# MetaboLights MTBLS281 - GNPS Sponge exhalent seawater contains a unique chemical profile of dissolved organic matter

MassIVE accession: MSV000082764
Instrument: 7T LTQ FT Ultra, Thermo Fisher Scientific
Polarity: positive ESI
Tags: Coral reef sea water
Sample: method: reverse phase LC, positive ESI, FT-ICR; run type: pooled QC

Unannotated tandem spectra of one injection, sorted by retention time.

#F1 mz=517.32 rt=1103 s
| m/z | rel. int. |
|---|---|
| 233.221 | 44 |
| 251.043 | 63 |
| 269.321 | 43 |
| 389.419 | 106 |
| 397.252 | 59 |
| 453.431 | 75 |
| 454.140 | 65 |
| 462.940 | 57 |
| 463.465 | 93 |
| 471.155 | 165 |
| 474.359 | 48 |
| 481.084 | 314 |
| 499.047 | 999 |
| 499.960 | 74 |

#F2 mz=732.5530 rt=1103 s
| m/z | rel. int. |
|---|---|
| 509.327 | 62 |
| 552.148 | 52 |
| 562.383 | 59 |
| 651.127 | 63 |
| 652.341 | 91 |
| 672.152 | 69 |
| 678.234 | 68 |
| 688.223 | 130 |
| 689.025 | 78 |
| 696.093 | 233 |
| 696.877 | 297 |
| 709.423 | 62 |
| 714.297 | 999 |
| 715.131 | 203 |

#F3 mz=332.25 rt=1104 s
| m/z | rel. int. |
|---|---|
| 271.151 | 42 |
| 278.236 | 69 |
| 286.250 | 48 |
| 287.110 | 54 |
| 296.180 | 999 |
| 314.097 | 908 |
| 315.014 | 72 |

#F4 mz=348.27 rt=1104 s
| m/z | rel. int. |
|---|---|
| 174.201 | 71 |
| 261.163 | 65 |
| 266.237 | 245 |
| 284.226 | 64 |
| 302.105 | 298 |
| 303.276 | 291 |
| 304.081 | 95 |
| 305.066 | 81 |
| 312.195 | 194 |
| 313.018 | 178 |
| 316.219 | 72 |
| 320.205 | 145 |
| 330.205 | 999 |
| 331.092 | 966 |

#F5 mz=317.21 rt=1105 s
| m/z | rel. int. |
|---|---|
| 149.027 | 66 |
| 161.154 | 58 |
| 175.083 | 139 |
| 189.149 | 57 |
| 211.030 | 83 |
| 253.148 | 212 |
| 257.106 | 56 |
| 261.204 | 72 |
| 271.136 | 983 |
| 273.270 | 61 |
| 281.200 | 119 |
| 289.145 | 74 |
| 299.118 | 999 |
| 317.211 | 100 |

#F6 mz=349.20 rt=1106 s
| m/z | rel. int. |
|---|---|
| 285.121 | 68 |
| 289.127 | 79 |
| 303.058 | 108 |
| 313.080 | 299 |
| 331.118 | 999 |
| 332.192 | 67 |

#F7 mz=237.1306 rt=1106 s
| m/z | rel. int. |
|---|---|
| 166.104 | 110 |
| 176.997 | 246 |
| 178.081 | 999 |
| 186.195 | 64 |
| 187.185 | 167 |
| 191.099 | 72 |
| 192.078 | 348 |
| 195.941 | 61 |
| 220.029 | 991 |
| 221.125 | 44 |
| 223.147 | 59 |

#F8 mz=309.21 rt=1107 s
| m/z | rel. int. |
|---|---|
| 181.144 | 45 |
| 231.186 | 45 |
| 247.146 | 40 |
| 263.110 | 133 |
| 267.079 | 44 |
| 273.261 | 192 |
| 281.097 | 66 |
| 290.280 | 42 |
| 291.119 | 999 |
| 292.073 | 52 |

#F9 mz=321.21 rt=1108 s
| m/z | rel. int. |
|---|---|
| 249.026 | 43 |
| 261.106 | 83 |
| 263.095 | 58 |
| 265.067 | 42 |
| 267.041 | 44 |
| 271.269 | 41 |
| 275.102 | 178 |
| 277.166 | 54 |
| 285.149 | 119 |
| 293.228 | 44 |
| 303.125 | 999 |
| 304.107 | 53 |

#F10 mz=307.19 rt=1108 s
| m/z | rel. int. |
|---|---|
| 261.143 | 156 |
| 271.117 | 158 |
| 288.212 | 58 |
| 289.138 | 999 |
| 289.998 | 48 |

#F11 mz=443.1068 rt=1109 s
| m/z | rel. int. |
|---|---|
| 279.199 | 45 |
| 297.036 | 143 |
| 315.151 | 183 |
| 316.205 | 41 |
| 379.029 | 147 |
| 381.317 | 53 |
| 397.100 | 216 |
| 398.070 | 58 |
| 406.245 | 73 |
| 407.168 | 156 |
| 424.259 | 312 |
| 425.140 | 999 |

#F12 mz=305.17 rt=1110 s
| m/z | rel. int. |
|---|---|
| 177.227 | 46 |
| 189.048 | 61 |
| 202.981 | 45 |
| 227.103 | 42 |
| 231.113 | 64 |
| 245.229 | 111 |
| 247.174 | 61 |
| 249.154 | 48 |
| 259.177 | 203 |
| 261.225 | 52 |
| 269.198 | 182 |
| 277.341 | 52 |
| 286.111 | 59 |
| 287.112 | 999 |

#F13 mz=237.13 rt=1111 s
| m/z | rel. int. |
|---|---|
| 149.015 | 56 |
| 164.934 | 84 |
| 177.014 | 999 |
| 186.068 | 148 |
| 190.989 | 409 |
| 219.067 | 862 |

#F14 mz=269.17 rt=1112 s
| m/z | rel. int. |
|---|---|
| 187.133 | 45 |
| 195.092 | 60 |
| 201.146 | 43 |
| 209.050 | 49 |
| 223.061 | 185 |
| 225.160 | 66 |
| 227.165 | 72 |
| 233.055 | 175 |
| 241.219 | 116 |
| 251.109 | 999 |

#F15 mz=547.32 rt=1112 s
| m/z | rel. int. |
|---|---|
| 215.119 | 124 |
| 233.049 | 142 |
| 251.149 | 207 |
| 261.118 | 124 |
| 269.152 | 163 |
| 329.119 | 91 |
| 373.345 | 112 |
| 419.108 | 145 |
| 501.013 | 92 |
| 503.173 | 60 |
| 511.131 | 289 |
| 528.126 | 60 |
| 529.168 | 999 |
| 530.030 | 78 |

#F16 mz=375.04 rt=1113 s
| m/z | rel. int. |
|---|---|
| 139.004 | 85 |
| 225.028 | 44 |
| 247.100 | 999 |
| 248.102 | 80 |
| 311.234 | 51 |
| 313.143 | 53 |
| 315.138 | 57 |
| 329.159 | 109 |
| 330.270 | 51 |
| 331.159 | 84 |
| 333.067 | 41 |
| 339.170 | 115 |
| 356.185 | 161 |
| 357.130 | 676 |

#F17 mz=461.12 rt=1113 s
| m/z | rel. int. |
|---|---|
| 297.067 | 57 |
| 315.140 | 160 |
| 333.137 | 112 |
| 371.129 | 56 |
| 379.090 | 52 |
| 397.128 | 108 |
| 399.217 | 51 |
| 414.029 | 57 |
| 415.098 | 266 |
| 417.206 | 57 |
| 424.854 | 286 |
| 425.451 | 61 |
| 442.273 | 238 |
| 443.091 | 999 |

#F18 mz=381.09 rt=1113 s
| m/z | rel. int. |
|---|---|
| 253.031 | 75 |
| 317.112 | 53 |
| 321.118 | 79 |
| 323.074 | 51 |
| 327.261 | 45 |
| 335.281 | 248 |
| 336.152 | 57 |
| 337.187 | 81 |
| 339.124 | 57 |
| 345.049 | 170 |
| 349.124 | 79 |
| 353.228 | 56 |
| 362.207 | 98 |
| 363.079 | 999 |

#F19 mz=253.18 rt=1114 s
| m/z | rel. int. |
|---|---|
| 207.096 | 131 |
| 217.101 | 157 |
| 235.145 | 999 |

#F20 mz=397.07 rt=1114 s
| m/z | rel. int. |
|---|---|
| 219.202 | 54 |
| 251.067 | 104 |
| 252.093 | 130 |
| 333.207 | 55 |
| 337.297 | 46 |
| 339.150 | 97 |
| 351.126 | 127 |
| 353.063 | 48 |
| 361.114 | 113 |
| 378.172 | 185 |
| 379.070 | 999 |

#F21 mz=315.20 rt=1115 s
| m/z | rel. int. |
|---|---|
| 211.158 | 41 |
| 213.129 | 42 |
| 217.021 | 64 |
| 241.110 | 75 |
| 251.155 | 67 |
| 255.147 | 101 |
| 261.103 | 42 |
| 269.190 | 273 |
| 272.960 | 52 |
| 279.193 | 140 |
| 287.134 | 68 |
| 297.148 | 999 |

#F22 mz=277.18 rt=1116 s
| m/z | rel. int. |
|---|---|
| 171.106 | 166 |
| 217.076 | 40 |
| 221.998 | 61 |
| 231.025 | 97 |
| 235.123 | 999 |
| 241.087 | 45 |
| 259.089 | 352 |

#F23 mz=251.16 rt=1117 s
| m/z | rel. int. |
|---|---|
| 133.150 | 66 |
| 145.074 | 84 |
| 178.991 | 324 |
| 187.054 | 56 |
| 189.127 | 250 |
| 191.018 | 46 |
| 201.158 | 308 |
| 202.083 | 60 |
| 203.134 | 146 |
| 205.045 | 65 |
| 215.030 | 77 |
| 233.022 | 999 |

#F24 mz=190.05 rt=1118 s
| m/z | rel. int. |
|---|---|
| 128.050 | 56 |
| 143.935 | 69 |
| 145.183 | 69 |
| 147.045 | 120 |
| 148.004 | 73 |
| 148.878 | 999 |
| 162.117 | 155 |
| 172.014 | 399 |
| 172.992 | 67 |

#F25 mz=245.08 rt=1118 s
| m/z | rel. int. |
|---|---|
| 163.065 | 79 |
| 171.077 | 66 |
| 175.048 | 92 |
| 183.092 | 56 |
| 185.176 | 145 |
| 189.034 | 102 |
| 198.978 | 199 |
| 201.050 | 68 |
| 203.074 | 225 |
| 209.108 | 73 |
| 217.110 | 310 |
| 226.205 | 71 |
| 227.091 | 999 |
| 228.152 | 111 |

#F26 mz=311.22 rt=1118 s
| m/z | rel. int. |
|---|---|
| 156.999 | 55 |
| 183.036 | 156 |
| 239.103 | 42 |
| 250.892 | 85 |
| 254.988 | 41 |
| 257.115 | 51 |
| 264.996 | 113 |
| 269.051 | 51 |
| 275.092 | 197 |
| 281.111 | 50 |
| 283.279 | 75 |
| 293.050 | 999 |
| 293.978 | 44 |

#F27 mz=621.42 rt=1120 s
| m/z | rel. int. |
|---|---|
| 331.318 | 20 |
| 389.344 | 16 |
| 422.076 | 19 |
| 447.324 | 20 |
| 493.337 | 22 |
| 494.294 | 20 |
| 563.351 | 41 |
| 564.483 | 23 |
| 577.172 | 29 |
| 585.171 | 23 |
| 586.214 | 21 |
| 603.129 | 160 |
| 604.130 | 33 |
| 621.416 | 999 |

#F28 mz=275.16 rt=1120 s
| m/z | rel. int. |
|---|---|
| 137.162 | 99 |
| 210.967 | 43 |
| 215.138 | 83 |
| 218.945 | 111 |
| 229.176 | 181 |
| 230.247 | 52 |
| 231.038 | 53 |
| 232.994 | 80 |
| 239.105 | 125 |
| 247.018 | 67 |
| 257.067 | 999 |

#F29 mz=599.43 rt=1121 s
| m/z | rel. int. |
|---|---|
| 175.145 | 61 |
| 425.234 | 75 |
| 453.059 | 55 |
| 469.125 | 72 |
| 471.349 | 218 |
| 473.245 | 61 |
| 527.162 | 63 |
| 537.271 | 103 |
| 538.054 | 68 |
| 541.165 | 113 |
| 553.498 | 56 |
| 563.222 | 133 |
| 581.144 | 999 |
| 582.027 | 75 |

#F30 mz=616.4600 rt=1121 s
| m/z | rel. int. |
|---|---|
| 413.053 | 44 |
| 488.265 | 85 |
| 489.252 | 104 |
| 570.991 | 57 |
| 581.090 | 48 |
| 597.724 | 44 |
| 598.251 | 180 |
| 599.139 | 999 |

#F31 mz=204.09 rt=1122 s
| m/z | rel. int. |
|---|---|
| 125.944 | 465 |
| 138.013 | 75 |
| 168.000 | 356 |
| 176.109 | 43 |
| 186.008 | 999 |
| 204.094 | 137 |

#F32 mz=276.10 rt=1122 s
| m/z | rel. int. |
|---|---|
| 137.035 | 88 |
| 138.172 | 106 |
| 186.069 | 94 |
| 216.132 | 156 |
| 217.228 | 95 |
| 220.236 | 87 |
| 230.119 | 105 |
| 232.266 | 67 |
| 234.124 | 138 |
| 240.031 | 83 |
| 248.176 | 127 |
| 257.131 | 113 |
| 258.104 | 999 |
| 259.131 | 117 |

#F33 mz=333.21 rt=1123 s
| m/z | rel. int. |
|---|---|
| 245.238 | 53 |
| 269.189 | 60 |
| 271.115 | 42 |
| 273.210 | 56 |
| 279.155 | 48 |
| 287.142 | 221 |
| 289.234 | 60 |
| 297.126 | 181 |
| 301.111 | 46 |
| 305.168 | 101 |
| 315.167 | 999 |
| 316.097 | 44 |

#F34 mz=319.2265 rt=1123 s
| m/z | rel. int. |
|---|---|
| 157.051 | 46 |
| 181.022 | 58 |
| 183.025 | 65 |
| 191.096 | 56 |
| 197.096 | 126 |
| 209.105 | 59 |
| 223.111 | 85 |
| 225.217 | 46 |
| 241.127 | 83 |
| 255.208 | 80 |
| 265.187 | 106 |
| 273.181 | 68 |
| 283.164 | 381 |
| 301.157 | 999 |

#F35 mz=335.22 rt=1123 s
| m/z | rel. int. |
|---|---|
| 191.062 | 101 |
| 203.027 | 219 |
| 217.033 | 193 |
| 226.103 | 286 |
| 231.094 | 192 |
| 245.102 | 164 |
| 263.124 | 128 |
| 271.099 | 300 |
| 275.155 | 91 |
| 277.035 | 97 |
| 284.167 | 179 |
| 289.147 | 255 |
| 299.153 | 252 |
| 317.077 | 999 |

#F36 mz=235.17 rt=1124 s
| m/z | rel. int. |
|---|---|
| 107.105 | 44 |
| 149.147 | 51 |
| 175.086 | 272 |
| 179.062 | 274 |
| 189.022 | 205 |
| 191.240 | 72 |
| 193.026 | 129 |
| 199.002 | 56 |
| 217.070 | 999 |

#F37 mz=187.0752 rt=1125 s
| m/z | rel. int. |
|---|---|
| 87.893 | 126 |
| 104.963 | 274 |
| 117.061 | 94 |
| 124.934 | 109 |
| 128.020 | 83 |
| 129.910 | 92 |
| 130.956 | 641 |
| 141.000 | 579 |
| 142.962 | 83 |
| 144.060 | 157 |
| 144.985 | 560 |
| 145.890 | 167 |
| 159.032 | 999 |
| 168.973 | 715 |

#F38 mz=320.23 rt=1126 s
| m/z | rel. int. |
|---|---|
| 135.040 | 59 |
| 184.101 | 62 |
| 198.170 | 129 |
| 210.136 | 57 |
| 224.138 | 74 |
| 226.125 | 49 |
| 242.130 | 118 |
| 256.111 | 136 |
| 266.214 | 132 |
| 284.175 | 460 |
| 301.150 | 57 |
| 302.129 | 999 |
| 303.191 | 45 |

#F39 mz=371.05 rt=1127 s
| m/z | rel. int. |
|---|---|
| 187.063 | 939 |
| 201.033 | 124 |
| 215.186 | 156 |
| 225.141 | 268 |
| 226.116 | 170 |
| 227.037 | 292 |
| 229.078 | 818 |
| 243.105 | 679 |
| 244.104 | 698 |
| 314.966 | 134 |
| 325.225 | 242 |
| 335.114 | 184 |
| 352.139 | 216 |
| 353.038 | 999 |

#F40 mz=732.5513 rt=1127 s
| m/z | rel. int. |
|---|---|
| 338.199 | 232 |
| 482.198 | 243 |
| 542.264 | 288 |
| 565.557 | 151 |
| 568.288 | 245 |
| 603.161 | 191 |
| 604.244 | 419 |
| 669.261 | 241 |
| 679.189 | 200 |
| 686.200 | 161 |
| 688.426 | 162 |
| 696.421 | 460 |
| 704.861 | 186 |
| 714.195 | 999 |

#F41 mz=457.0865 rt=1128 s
| m/z | rel. int. |
|---|---|
| 191.067 | 103 |
| 265.177 | 73 |
| 283.119 | 150 |
| 293.040 | 73 |
| 311.152 | 301 |
| 329.138 | 651 |
| 393.126 | 66 |
| 397.140 | 69 |
| 411.098 | 178 |
| 413.317 | 74 |
| 420.327 | 72 |
| 421.201 | 178 |
| 438.163 | 161 |
| 439.096 | 999 |

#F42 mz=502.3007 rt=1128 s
| m/z | rel. int. |
|---|---|
| 213.230 | 65 |
| 231.217 | 114 |
| 322.989 | 146 |
| 374.380 | 73 |
| 375.258 | 150 |
| 415.308 | 81 |
| 420.157 | 57 |
| 439.189 | 197 |
| 457.108 | 121 |
| 458.227 | 67 |
| 466.315 | 304 |
| 467.270 | 142 |
| 484.145 | 999 |
| 485.123 | 445 |

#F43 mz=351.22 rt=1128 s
| m/z | rel. int. |
|---|---|
| 217.195 | 57 |
| 223.027 | 45 |
| 273.031 | 44 |
| 287.043 | 101 |
| 291.188 | 93 |
| 305.144 | 144 |
| 315.084 | 261 |
| 332.182 | 107 |
| 333.133 | 999 |
| 334.219 | 62 |

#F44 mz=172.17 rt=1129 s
| m/z | rel. int. |
|---|---|
| 59.894 | 43 |
| 115.951 | 443 |
| 130.012 | 999 |
| 153.989 | 77 |

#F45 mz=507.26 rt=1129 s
| m/z | rel. int. |
|---|---|
| 345.265 | 94 |
| 379.441 | 70 |
| 380.283 | 42 |
| 389.728 | 52 |
| 425.164 | 61 |
| 431.088 | 44 |
| 461.103 | 102 |
| 461.982 | 103 |
| 463.157 | 73 |
| 471.247 | 165 |
| 472.033 | 51 |
| 488.338 | 68 |
| 489.066 | 999 |
| 490.043 | 53 |

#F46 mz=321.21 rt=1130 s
| m/z | rel. int. |
|---|---|
| 193.153 | 42 |
| 219.090 | 104 |
| 247.121 | 57 |
| 257.153 | 54 |
| 259.022 | 45 |
| 275.102 | 151 |
| 285.040 | 142 |
| 303.091 | 999 |

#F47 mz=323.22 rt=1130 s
| m/z | rel. int. |
|---|---|
| 133.049 | 72 |
| 147.129 | 47 |
| 203.054 | 60 |
| 213.138 | 147 |
| 225.276 | 52 |
| 231.082 | 465 |
| 249.043 | 69 |
| 263.140 | 64 |
| 268.288 | 50 |
| 277.191 | 161 |
| 287.120 | 163 |
| 295.077 | 49 |
| 305.110 | 999 |
| 306.276 | 88 |

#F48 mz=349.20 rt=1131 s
| m/z | rel. int. |
|---|---|
| 221.064 | 53 |
| 261.106 | 45 |
| 285.187 | 45 |
| 289.108 | 88 |
| 303.128 | 140 |
| 305.121 | 47 |
| 313.179 | 165 |
| 317.059 | 47 |
| 321.115 | 61 |
| 331.116 | 999 |
| 332.222 | 56 |

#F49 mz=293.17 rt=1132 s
| m/z | rel. int. |
|---|---|
| 219.186 | 172 |
| 233.126 | 80 |
| 235.113 | 76 |
| 237.155 | 49 |
| 247.120 | 137 |
| 249.196 | 41 |
| 257.089 | 152 |
| 265.210 | 93 |
| 275.144 | 999 |

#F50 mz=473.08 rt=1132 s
| m/z | rel. int. |
|---|---|
| 276.985 | 102 |
| 297.010 | 139 |
| 309.144 | 76 |
| 315.212 | 124 |
| 327.199 | 75 |
| 345.248 | 139 |
| 408.974 | 79 |
| 413.209 | 95 |
| 427.093 | 197 |
| 428.088 | 108 |
| 436.115 | 85 |
| 437.116 | 384 |
| 454.157 | 375 |
| 455.097 | 999 |

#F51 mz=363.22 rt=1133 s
| m/z | rel. int. |
|---|---|
| 179.095 | 48 |
| 217.047 | 88 |
| 235.034 | 70 |
| 281.279 | 139 |
| 303.243 | 58 |
| 317.123 | 146 |
| 327.088 | 118 |
| 344.137 | 88 |
| 345.168 | 999 |
| 346.187 | 78 |

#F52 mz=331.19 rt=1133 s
| m/z | rel. int. |
|---|---|
| 201.126 | 42 |
| 233.178 | 59 |
| 267.285 | 83 |
| 269.201 | 54 |
| 271.067 | 117 |
| 274.999 | 44 |
| 285.129 | 234 |
| 287.167 | 75 |
| 295.175 | 257 |
| 303.161 | 55 |
| 313.094 | 999 |

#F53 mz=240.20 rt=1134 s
| m/z | rel. int. |
|---|---|
| 110.911 | 95 |
| 128.049 | 104 |
| 130.100 | 999 |
| 222.085 | 70 |
| 223.076 | 52 |

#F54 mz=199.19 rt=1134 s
| m/z | rel. int. |
|---|---|
| 94.910 | 103 |
| 97.057 | 122 |
| 98.075 | 141 |
| 107.990 | 145 |
| 111.135 | 109 |
| 130.971 | 102 |
| 143.123 | 240 |
| 153.084 | 230 |
| 155.978 | 113 |
| 157.003 | 301 |
| 163.049 | 144 |
| 171.086 | 547 |
| 181.079 | 999 |
| 184.172 | 141 |

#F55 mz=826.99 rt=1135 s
| m/z | rel. int. |
|---|---|
| 249.153 | 153 |
| 361.977 | 160 |
| 395.226 | 129 |
| 625.854 | 159 |
| 699.224 | 312 |
| 745.252 | 121 |
| 780.203 | 127 |
| 782.201 | 112 |
| 789.176 | 178 |
| 791.491 | 115 |
| 797.107 | 222 |
| 808.389 | 679 |
| 809.024 | 999 |
| 809.562 | 294 |

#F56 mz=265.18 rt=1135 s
| m/z | rel. int. |
|---|---|
| 187.069 | 45 |
| 201.072 | 46 |
| 205.153 | 124 |
| 207.130 | 53 |
| 209.067 | 64 |
| 219.116 | 182 |
| 222.960 | 88 |
| 229.053 | 91 |
| 237.036 | 715 |
| 247.067 | 999 |

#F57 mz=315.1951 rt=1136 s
| m/z | rel. int. |
|---|---|
| 241.019 | 194 |
| 251.235 | 83 |
| 255.072 | 44 |
| 258.948 | 43 |
| 269.060 | 389 |
| 273.220 | 51 |
| 279.144 | 94 |
| 287.091 | 58 |
| 297.053 | 999 |

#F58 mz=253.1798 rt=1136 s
| m/z | rel. int. |
|---|---|
| 193.079 | 41 |
| 195.175 | 48 |
| 197.125 | 81 |
| 201.127 | 54 |
| 207.054 | 100 |
| 211.059 | 52 |
| 217.122 | 95 |
| 225.112 | 57 |
| 235.071 | 999 |

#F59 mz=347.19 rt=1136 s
| m/z | rel. int. |
|---|---|
| 267.234 | 42 |
| 283.127 | 72 |
| 285.258 | 54 |
| 287.227 | 94 |
| 301.154 | 155 |
| 303.009 | 55 |
| 311.202 | 104 |
| 319.329 | 53 |
| 328.365 | 43 |
| 329.136 | 999 |

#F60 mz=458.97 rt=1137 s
| m/z | rel. int. |
|---|---|
| 331.201 | 59 |
| 396.973 | 386 |
| 398.012 | 86 |
| 413.127 | 47 |
| 423.058 | 65 |
| 440.132 | 92 |
| 441.008 | 999 |
| 441.945 | 128 |

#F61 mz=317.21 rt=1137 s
| m/z | rel. int. |
|---|---|
| 215.095 | 44 |
| 217.029 | 52 |
| 229.246 | 45 |
| 239.299 | 43 |
| 243.231 | 53 |
| 257.202 | 109 |
| 271.092 | 295 |
| 281.127 | 126 |
| 289.208 | 54 |
| 299.084 | 999 |

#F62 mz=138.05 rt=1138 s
| m/z | rel. int. |
|---|---|
| 68.907 | 96 |
| 82.101 | 212 |
| 95.098 | 49 |
| 95.924 | 999 |
| 96.916 | 339 |
| 109.857 | 339 |
| 111.032 | 163 |
| 119.889 | 298 |
| 120.940 | 86 |

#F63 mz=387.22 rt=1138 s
| m/z | rel. int. |
|---|---|
| 143.025 | 45 |
| 144.977 | 65 |
| 259.082 | 45 |
| 260.135 | 67 |
| 273.003 | 61 |
| 323.129 | 62 |
| 341.109 | 101 |
| 343.330 | 75 |
| 351.198 | 115 |
| 355.146 | 41 |
| 369.146 | 999 |

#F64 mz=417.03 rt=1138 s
| m/z | rel. int. |
|---|---|
| 255.135 | 188 |
| 289.208 | 179 |
| 325.118 | 209 |
| 339.101 | 64 |
| 353.206 | 149 |
| 357.822 | 62 |
| 370.299 | 74 |
| 371.265 | 326 |
| 372.201 | 125 |
| 373.317 | 71 |
| 381.147 | 277 |
| 398.207 | 424 |
| 399.079 | 999 |
| 400.100 | 70 |

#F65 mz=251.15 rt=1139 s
| m/z | rel. int. |
|---|---|
| 177.003 | 44 |
| 189.120 | 64 |
| 191.004 | 140 |
| 193.031 | 104 |
| 195.060 | 66 |
| 201.100 | 495 |
| 205.032 | 212 |
| 207.022 | 60 |
| 209.161 | 61 |
| 214.987 | 91 |
| 223.208 | 96 |
| 232.021 | 55 |
| 233.023 | 999 |
| 233.832 | 53 |

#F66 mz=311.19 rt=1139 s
| m/z | rel. int. |
|---|---|
| 157.034 | 280 |
| 175.023 | 221 |
| 227.069 | 163 |
| 237.129 | 197 |
| 251.088 | 55 |
| 255.079 | 223 |
| 265.127 | 139 |
| 275.112 | 126 |
| 279.245 | 41 |
| 283.158 | 66 |
| 293.055 | 999 |
| 293.919 | 47 |
| 311.188 | 77 |

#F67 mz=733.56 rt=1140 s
| m/z | rel. int. |
|---|---|
| 357.160 | 142 |
| 419.488 | 139 |
| 569.155 | 197 |
| 605.239 | 459 |
| 606.131 | 210 |
| 670.101 | 210 |
| 672.479 | 171 |
| 688.472 | 230 |
| 689.724 | 275 |
| 697.435 | 138 |
| 703.334 | 263 |
| 714.468 | 298 |
| 715.225 | 999 |
| 716.036 | 276 |

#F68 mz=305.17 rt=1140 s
| m/z | rel. int. |
|---|---|
| 163.104 | 117 |
| 231.049 | 44 |
| 245.090 | 91 |
| 247.083 | 83 |
| 249.097 | 43 |
| 259.025 | 159 |
| 260.972 | 55 |
| 263.079 | 69 |
| 269.128 | 104 |
| 277.035 | 51 |
| 286.189 | 63 |
| 287.027 | 999 |
| 288.116 | 51 |

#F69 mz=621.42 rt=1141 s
| m/z | rel. int. |
|---|---|
| 329.158 | 23 |
| 371.173 | 29 |
| 450.932 | 28 |
| 475.045 | 33 |
| 559.335 | 40 |
| 561.241 | 23 |
| 563.381 | 32 |
| 575.324 | 21 |
| 584.807 | 41 |
| 585.343 | 23 |
| 586.206 | 49 |
| 603.168 | 183 |
| 604.113 | 80 |
| 621.416 | 999 |

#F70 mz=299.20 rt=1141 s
| m/z | rel. int. |
|---|---|
| 144.998 | 581 |
| 147.109 | 55 |
| 159.180 | 63 |
| 171.095 | 158 |
| 197.016 | 67 |
| 211.119 | 87 |
| 217.125 | 55 |
| 221.043 | 54 |
| 239.090 | 160 |
| 253.096 | 207 |
| 257.162 | 66 |
| 263.110 | 104 |
| 271.252 | 102 |
| 281.107 | 999 |

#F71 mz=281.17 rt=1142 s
| m/z | rel. int. |
|---|---|
| 206.945 | 41 |
| 211.164 | 126 |
| 217.148 | 40 |
| 221.098 | 132 |
| 223.104 | 63 |
| 235.098 | 209 |
| 237.141 | 58 |
| 239.264 | 44 |
| 244.997 | 95 |
| 249.085 | 57 |
| 253.049 | 116 |
| 263.082 | 999 |
| 264.152 | 56 |

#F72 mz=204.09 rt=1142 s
| m/z | rel. int. |
|---|---|
| 125.991 | 633 |
| 138.006 | 95 |
| 144.040 | 72 |
| 162.023 | 73 |
| 167.960 | 344 |
| 176.187 | 87 |
| 186.000 | 999 |

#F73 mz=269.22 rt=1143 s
| m/z | rel. int. |
|---|---|
| 100.074 | 57 |
| 156.030 | 999 |
| 223.159 | 48 |
| 225.201 | 56 |
| 227.053 | 40 |
| 233.034 | 120 |
| 241.068 | 57 |
| 251.086 | 594 |

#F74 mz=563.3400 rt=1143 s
| m/z | rel. int. |
|---|---|
| 327.333 | 95 |
| 419.190 | 649 |
| 420.231 | 147 |
| 435.258 | 67 |
| 461.105 | 62 |
| 481.912 | 101 |
| 505.309 | 67 |
| 509.267 | 59 |
| 517.158 | 290 |
| 519.334 | 92 |
| 527.226 | 274 |
| 531.990 | 64 |
| 545.031 | 999 |
| 546.027 | 129 |

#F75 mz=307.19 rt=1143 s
| m/z | rel. int. |
|---|---|
| 205.152 | 52 |
| 231.163 | 124 |
| 243.266 | 48 |
| 247.107 | 108 |
| 261.141 | 197 |
| 263.191 | 40 |
| 265.140 | 55 |
| 271.114 | 218 |
| 288.284 | 47 |
| 289.106 | 999 |
| 290.008 | 76 |

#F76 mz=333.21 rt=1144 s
| m/z | rel. int. |
|---|---|
| 251.062 | 47 |
| 269.161 | 78 |
| 271.128 | 54 |
| 273.159 | 49 |
| 287.092 | 234 |
| 289.102 | 95 |
| 297.129 | 158 |
| 305.099 | 96 |
| 315.124 | 999 |

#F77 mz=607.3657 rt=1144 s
| m/z | rel. int. |
|---|---|
| 275.204 | 85 |
| 419.148 | 62 |
| 463.253 | 999 |
| 464.515 | 109 |
| 479.328 | 114 |
| 480.343 | 73 |
| 527.313 | 56 |
| 543.339 | 57 |
| 549.313 | 58 |
| 560.906 | 62 |
| 563.470 | 105 |
| 571.201 | 150 |
| 589.260 | 455 |
| 590.200 | 67 |

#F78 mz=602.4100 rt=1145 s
| m/z | rel. int. |
|---|---|
| 171.149 | 179 |
| 394.299 | 52 |
| 415.372 | 51 |
| 474.335 | 46 |
| 475.178 | 65 |
| 556.959 | 92 |
| 558.051 | 95 |
| 559.552 | 58 |
| 564.653 | 53 |
| 566.320 | 127 |
| 567.209 | 123 |
| 570.054 | 62 |
| 584.119 | 524 |
| 585.188 | 999 |

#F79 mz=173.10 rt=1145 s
| m/z | rel. int. |
|---|---|
| 66.961 | 60 |
| 94.897 | 530 |
| 115.980 | 90 |
| 129.052 | 93 |
| 130.032 | 180 |
| 131.030 | 164 |
| 131.893 | 149 |
| 143.054 | 205 |
| 145.021 | 999 |
| 155.028 | 225 |
| 158.149 | 50 |

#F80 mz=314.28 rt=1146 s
| m/z | rel. int. |
|---|---|
| 241.132 | 61 |
| 253.149 | 60 |
| 254.099 | 148 |
| 255.189 | 95 |
| 256.143 | 56 |
| 267.914 | 187 |
| 269.170 | 999 |
| 270.219 | 63 |
| 272.235 | 120 |
| 278.097 | 164 |
| 282.038 | 67 |
| 286.212 | 77 |
| 296.126 | 795 |
| 297.011 | 214 |

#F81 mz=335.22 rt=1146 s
| m/z | rel. int. |
|---|---|
| 271.331 | 52 |
| 275.034 | 85 |
| 277.071 | 42 |
| 289.144 | 176 |
| 299.208 | 146 |
| 317.121 | 999 |
| 318.277 | 47 |

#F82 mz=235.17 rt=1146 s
| m/z | rel. int. |
|---|---|
| 118.913 | 44 |
| 147.151 | 56 |
| 149.125 | 42 |
| 161.110 | 65 |
| 165.078 | 45 |
| 175.060 | 242 |
| 177.145 | 65 |
| 179.074 | 355 |
| 189.014 | 139 |
| 191.027 | 55 |
| 193.112 | 162 |
| 199.086 | 61 |
| 207.067 | 101 |
| 217.040 | 999 |

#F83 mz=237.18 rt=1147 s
| m/z | rel. int. |
|---|---|
| 177.104 | 132 |
| 179.010 | 115 |
| 191.021 | 104 |
| 192.977 | 48 |
| 195.132 | 103 |
| 201.165 | 59 |
| 209.186 | 130 |
| 219.059 | 999 |
| 220.056 | 78 |

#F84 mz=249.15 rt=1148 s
| m/z | rel. int. |
|---|---|
| 189.119 | 104 |
| 203.194 | 111 |
| 207.075 | 61 |
| 221.119 | 74 |
| 231.001 | 999 |

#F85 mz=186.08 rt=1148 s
| m/z | rel. int. |
|---|---|
| 125.917 | 236 |
| 130.063 | 62 |
| 138.003 | 69 |
| 140.016 | 104 |
| 144.022 | 321 |
| 168.060 | 999 |

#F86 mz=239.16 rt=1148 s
| m/z | rel. int. |
|---|---|
| 153.182 | 54 |
| 179.095 | 100 |
| 183.019 | 172 |
| 193.099 | 158 |
| 196.958 | 197 |
| 203.227 | 78 |
| 207.075 | 48 |
| 211.025 | 131 |
| 221.020 | 999 |
| 222.096 | 149 |

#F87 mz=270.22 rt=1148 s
| m/z | rel. int. |
|---|---|
| 155.981 | 610 |
| 157.053 | 999 |
| 210.031 | 173 |
| 212.131 | 93 |
| 214.076 | 134 |
| 224.057 | 215 |
| 224.981 | 60 |
| 226.106 | 115 |
| 228.109 | 80 |
| 234.104 | 165 |
| 242.132 | 158 |
| 243.103 | 135 |
| 252.067 | 873 |
| 253.273 | 180 |

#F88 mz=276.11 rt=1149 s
| m/z | rel. int. |
|---|---|
| 149.196 | 48 |
| 202.241 | 57 |
| 204.125 | 73 |
| 216.177 | 140 |
| 218.224 | 50 |
| 226.124 | 55 |
| 230.226 | 316 |
| 233.889 | 59 |
| 240.154 | 57 |
| 244.163 | 57 |
| 248.153 | 133 |
| 257.163 | 108 |
| 258.196 | 999 |
| 259.023 | 105 |

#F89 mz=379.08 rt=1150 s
| m/z | rel. int. |
|---|---|
| 232.930 | 56 |
| 251.063 | 139 |
| 252.252 | 57 |
| 277.134 | 50 |
| 315.255 | 86 |
| 332.120 | 40 |
| 333.057 | 261 |
| 334.238 | 70 |
| 335.108 | 41 |
| 343.099 | 135 |
| 360.101 | 158 |
| 361.064 | 999 |
| 362.223 | 50 |

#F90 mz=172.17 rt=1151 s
| m/z | rel. int. |
|---|---|
| 115.996 | 319 |
| 130.071 | 999 |
| 154.051 | 77 |
| 155.034 | 54 |

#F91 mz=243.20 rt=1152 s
| m/z | rel. int. |
|---|---|
| 173.031 | 51 |
| 189.088 | 98 |
| 197.082 | 77 |
| 200.036 | 46 |
| 201.100 | 69 |
| 207.108 | 674 |
| 211.078 | 49 |
| 215.258 | 77 |
| 225.058 | 999 |
| 226.076 | 63 |
